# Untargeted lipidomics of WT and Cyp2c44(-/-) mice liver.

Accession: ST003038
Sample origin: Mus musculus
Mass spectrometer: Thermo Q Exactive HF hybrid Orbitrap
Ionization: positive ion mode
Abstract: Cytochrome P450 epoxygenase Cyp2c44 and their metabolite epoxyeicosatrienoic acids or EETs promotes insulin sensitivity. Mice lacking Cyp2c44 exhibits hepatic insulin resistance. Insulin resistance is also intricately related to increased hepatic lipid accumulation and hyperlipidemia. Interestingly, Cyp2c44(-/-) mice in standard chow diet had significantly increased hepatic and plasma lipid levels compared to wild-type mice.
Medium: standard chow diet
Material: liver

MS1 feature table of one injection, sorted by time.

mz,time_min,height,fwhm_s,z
680.6202,7.76,1.0e6,16,-
802.5961,7.77,1.0e7,5,1
806.5343,7.77,5.5e6,6,1
665.4337,7.77,4.8e6,4,-
623.5051,7.77,2.9e6,7,-
315.1954,7.77,2.7e6,7,1
824.5442,7.77,2.3e6,3,1
738.5082,7.77,1.6e6,6,1
1114.7835,7.77,1.6e6,3,1
842.5355,7.77,1.6e6,3,-
255.1742,7.77,1.5e6,6,-
842.5919,7.79,5.9e6,5,-
555.4410,7.79,5.3e6,8,1
812.5814,7.79,5.1e6,5,1
764.5233,7.79,4.0e6,5,1
538.4015,7.79,3.0e6,5,1
482.4924,7.79,2.6e6,4,-
454.3885,7.79,2.3e6,5,-
681.4281,7.79,2.0e6,3,-
710.4555,7.79,1.7e6,5,1
782.5746,7.79,1.6e6,15,-
670.4641,7.79,1.4e6,3,-
588.4669,7.79,1.3e6,28,-
850.5388,7.79,1.1e6,3,-
672.5208,7.79,1.1e6,5,-
814.5603,7.80,8.4e6,4,1
552.5341,7.80,6.7e6,6,1
702.5079,7.80,6.7e6,5,1
924.5611,7.80,4.0e6,4,1
808.5486,7.80,2.9e6,8,1
885.5496,7.80,1.8e6,5,-
791.5425,7.80,1.6e6,8,-
758.5339,7.80,1.3e6,5,-
896.6985,7.81,1.0e7,5,1
283.2055,7.81,6.1e6,5,-
539.4453,7.81,4.1e6,6,1
636.5200,7.81,1.6e6,10,-
920.5871,7.81,1.3e6,3,-
214.0895,7.81,1.2e6,112,-
480.4042,7.81,1.1e6,4,-
571.4726,7.81,1.0e6,5,-
463.3778,7.81,1.0e6,5,-
608.4885,7.83,1.0e7,8,1
472.3991,7.83,2.5e6,5,-
219.6385,7.83,1.6e6,3,-
850.2526,7.84,5.6e6,4,-
851.2535,7.84,5.1e6,4,1
594.4498,7.84,4.8e6,4,1
712.4710,7.84,3.8e6,4,1
570.5459,7.84,3.3e6,7,1
836.5435,7.84,3.1e6,4,1
592.4687,7.84,2.2e6,4,-
908.7000,7.84,1.6e6,7,1
736.5732,7.84,1.3e6,6,1
640.5866,7.84,1.1e6,23,1
792.5165,7.84,1.0e6,9,1
599.4452,7.85,9.0e6,4,1
820.5507,7.85,7.4e6,5,-
285.2211,7.85,5.1e6,9,1
385.2732,7.85,4.3e6,4,1
760.4925,7.85,4.1e6,5,1
698.5355,7.85,3.6e6,9,1
461.3972,7.85,1.2e6,4,-
695.4445,7.85,1.0e6,3,-
307.1901,7.86,9.2e6,7,1
576.4650,7.86,6.6e6,7,1
1112.7672,7.86,5.6e6,3,1
339.2891,7.86,5.4e6,4,1
796.5504,7.86,4.6e6,5,1
566.4550,7.86,4.3e6,4,1
447.1638,7.86,3.7e6,12,-
444.9964,7.86,3.5e6,3,-
593.4927,7.86,3.5e6,7,1
449.7147,7.86,3.4e6,3,-
267.2106,7.86,2.9e6,4,-
641.3756,7.86,1.7e6,6,-
858.5282,7.86,1.7e6,6,1
468.4771,7.86,1.6e6,6,1
491.3837,7.86,1.2e6,6,-
538.4819,7.86,1.1e6,5,-
638.5364,7.86,1.1e6,7,-
469.3278,7.88,1.0e7,7,1
915.6698,7.88,1.0e7,6,1
573.4290,7.88,6.9e6,4,-
816.5548,7.88,6.0e6,5,1
931.6438,7.88,5.9e6,6,1
796.5132,7.88,2.5e6,4,-
492.4044,7.88,2.4e6,9,1
546.4502,7.88,2.1e6,9,1
506.4189,7.88,2.1e6,9,1
470.4554,7.88,1.9e6,5,-
864.5767,7.88,1.6e6,8,1
505.4005,7.88,1.5e6,7,-
585.4290,7.88,1.4e6,3,-
714.5075,7.88,1.2e6,3,-
237.0829,7.88,1.1e6,16,-
203.2196,7.88,1.1e6,55,-
512.4664,7.89,9.8e6,5,1
1068.8061,7.89,6.9e6,4,1
477.4661,7.89,5.2e6,4,1
